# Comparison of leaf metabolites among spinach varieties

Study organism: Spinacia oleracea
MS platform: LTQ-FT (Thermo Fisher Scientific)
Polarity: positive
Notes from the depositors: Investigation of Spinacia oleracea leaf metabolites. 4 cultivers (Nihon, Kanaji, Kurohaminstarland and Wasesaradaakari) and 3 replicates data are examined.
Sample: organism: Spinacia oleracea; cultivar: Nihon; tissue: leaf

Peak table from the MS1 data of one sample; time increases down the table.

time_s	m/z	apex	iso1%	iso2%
1998	852.560	8.6e3	-	-
2000	521.092	7.5e3	-	-
2002	1241.191	1.0e4	-	-
2006	376.044	1.0e4	-	-
2006	391.284	9.5e3	-	-
2008	198.185	8.2e3	-	-
2010	266.232	3.3e4	-	-
2010	415.197	1.0e4	-	-
2010	715.554	7.1e3	-	-
2012	836.535	8.9e3	-	-
2012	1103.701	8.4e3	-	-
2012	540.598	6.3e3	-	-
2012	609.299	6.0e3	-	-
2014	142.097	2.8e4	-	-
2016	810.899	1.2e4	-	-
2016	810.448	5.4e3	-	-
2018	609.264	1.6e4	45	-
2018	188.019	1.1e4	-	-
2018	818.410	8.5e3	-	-
2018	1240.941	8.0e3	-	-
2021	376.042	1.4e4	-	-
2022	224.185	1.2e4	-	-
2022	540.600	5.9e3	-	-
2024	377.041	4.5e4	14	-
2024	551.350	1.0e4	-	-
2026	469.353	4.2e4	-	-
2026	142.097	2.1e4	-	-
2026	681.118	1.4e4	-	-
2026	347.076	9.5e3	-	-
2028	142.096	7.7e3	-	-
2028	361.091	6.9e3	-	-
2030	235.183	4.8e3	-	-
2032	236.184	3.5e4	-	-
2032	812.421	9.7e3	-	-
2034	812.442	2.5e4	-	-
2034	599.409	1.2e4	-	-
2034	198.185	1.0e4	-	-
2036	810.398	2.0e4	-	-
2036	188.020	9.0e3	-	-
2043	810.899	1.8e4	-	-
2043	143.118	1.1e4	-	-
2043	541.614	8.3e3	-	-
2045	266.232	3.3e4	-	-
2045	551.350	8.2e3	-	-
2045	810.950	6.4e3	-	-
2051	377.041	4.2e4	15	68
2053	469.353	4.5e4	-	-
2055	224.185	1.6e4	-	-
2055	1118.652	6.1e3	-	-
2058	142.097	3.2e4	-	-
2058	143.118	9.0e3	-	-
2060	810.433	1.2e4	50	-
2066	1004.070	3.0e4	43	-
2066	280.248	9.6e3	-	-
2068	609.260	1.9e4	-	-
2068	1132.736	8.2e3	-	-
2070	236.184	3.4e4	-	-
2070	1004.823	1.6e4	-	-
2073	1140.652	9.3e3	-	-
2075	469.353	5.0e4	-	-
2075	266.232	4.0e4	-	-
2077	1495.742	1.5e4	-	-
2077	143.118	1.2e4	-	-
2079	1004.321	3.7e4	-	-
2079	681.144	2.6e4	-	-
2079	1004.261	6.2e3	-	-
2081	1277.667	2.4e4	-	-
2081	224.185	1.3e4	-	-
2081	553.261	9.7e3	-	-
2083	142.097	3.0e4	-	-
2083	610.265	5.7e3	-	-
2086	377.041	4.3e4	-	-
2086	1004.573	2.9e4	-	-
2086	1276.917	2.4e4	78	-
2086	1238.017	1.6e4	-	-
2086	1276.667	1.6e4	120	-
2086	189.018	7.1e3	-	-
2088	236.184	3.8e4	-	-
2090	394.324	1.2e4	-	-
2090	599.408	7.7e3	-	-
2092	714.550	1.8e4	-	-
2094	142.097	2.6e4	-	-
2094	376.042	1.9e4	-	-
2094	810.433	1.2e4	-	-
2094	224.185	1.2e4	-	-
2098	470.356	2.2e4	-	-
2098	228.195	1.4e4	-	-
2098	1120.726	1.4e4	-	-
2098	188.019	9.8e3	-	-
2098	347.076	7.6e3	-	-
2101	266.232	3.1e4	-	-
2103	617.419	3.6e4	-	-
2105	249.206	1.1e4	-	-
2105	788.606	8.7e3	-	-
2105	1140.654	8.3e3	-	-
2107	818.412	9.2e3	-	-
2107	609.299	7.4e3	-	-
2109	377.041	4.3e4	-	-
2109	540.954	7.7e3	-	-
2111	810.899	1.3e4	-	-
2111	1132.734	1.2e4	-	-
2113	609.264	1.7e4	-	-
2113	382.029	9.6e3	-	-
2113	540.599	7.4e3	-	-
2115	852.559	2.3e4	41	-
2117	811.402	1.5e4	-	-
2117	304.637	7.0e3	-	-
2119	266.232	2.9e4	-	-
2119	449.265	1.5e4	-	-
2119	466.292	9.5e3	-	-
2122	1495.737	1.2e4	-	-
2122	198.185	7.2e3	-	-
2124	810.433	7.1e3	-	-
2126	142.097	3.0e4	-	-
2130	266.232	3.2e4	-	-
2130	376.042	1.5e4	-	-
2130	391.284	8.8e3	-	-
2130	753.551	8.4e3	-	-
2130	861.548	7.2e3	-	-
2134	379.038	3.4e4	-	-
2134	449.266	1.8e4	-	-
2134	1139.648	1.2e4	-	-
2134	381.035	1.2e4	-	-
2134	1125.682	9.4e3	-	-
2136	878.573	6.8e3	-	-
2138	553.260	1.2e4	-	-
2140	609.299	6.3e3	-	-
2142	617.419	4.6e4	43	-
2142	236.184	3.8e4	-	-
2142	1005.074	8.6e3	-	-
2145	189.018	7.8e3	-	-
2147	1102.053	1.5e4	-	-
2149	826.421	3.4e4	45	-
2149	1101.549	2.6e4	-	-
2149	1456.079	2.6e4	-	-
2149	823.374	2.2e4	45	-
2149	1101.802	1.8e4	-	-
2149	382.029	8.4e3	-	-
2151	1092.816	5.1e4	-	-
2151	1456.415	2.5e4	-	-
2151	1461.753	1.7e4	-	-
2151	840.401	1.5e4	-	-
2151	1462.091	1.5e4	-	-
2151	810.898	1.1e4	-	-
2151	1140.654	8.1e3	-	-
2154	1091.813	3.1e4	-	-
2154	1455.746	2.3e4	-	-
2154	843.453	1.6e4	-	-
2154	726.359	1.3e4	-	-
2154	610.210	1.3e4	-	-
2158	659.363	4.5e4	-	-
2158	188.019	9.9e3	-	-
2158	235.183	7.1e3	-	-
2161	553.261	1.2e4	-	-
2161	377.033	6.3e3	-	-
2163	541.281	2.8e4	-	-
2163	1003.818	8.0e3	-	-
2165	249.206	2.4e4	-	-
2167	280.248	1.5e4	-	-
2169	811.381	1.0e4	-	-
2169	541.615	8.8e3	-	-
2171	379.038	3.5e4	-	-
2171	280.248	3.3e4	-	-
2171	294.264	9.8e3	-	-
2173	835.532	3.3e4	-	-
2173	609.262	1.7e4	-	-
2173	933.634	1.5e4	-	-
2173	188.019	7.8e3	-	-
2173	271.188	7.4e3	-	-
2175	861.548	9.3e3	-	-
2177	404.197	1.6e4	-	-
2177	387.171	1.4e4	-	-
2177	811.308	1.2e4	-	-
2177	591.497	1.1e4	-	-
2177	347.076	1.0e4	-	-
2177	570.325	8.6e3	-	-
2179	418.222	4.2e4	-	-
2179	995.453	3.7e4	61	-
2179	621.353	3.0e4	-	-
2179	142.097	2.6e4	-	-
2179	766.203	1.2e4	-	-
2179	391.284	9.8e3	-	-
2179	382.029	9.3e3	-	-
2181	836.536	2.1e4	-	-
2181	267.236	1.8e4	-	-
2181	143.118	1.0e4	-	-
2181	995.397	7.9e3	-	-
2185	1232.352	4.1e4	244	-
2188	1139.651	1.1e4	-	-
2193	504.316	3.6e4	-	-
2195	487.290	4.6e4	-	-
2195	126.544	4.3e4	-	-
2195	861.358	4.2e4	72	-
2195	126.543	4.0e4	-	-
2197	294.112	4.5e4	-	-
2197	253.092	1.6e4	-	-
2199	142.097	4.0e4	-	-
2199	253.079	2.7e4	-	-
2202	377.041	4.2e4	-	-
2202	249.205	1.7e4	-	-
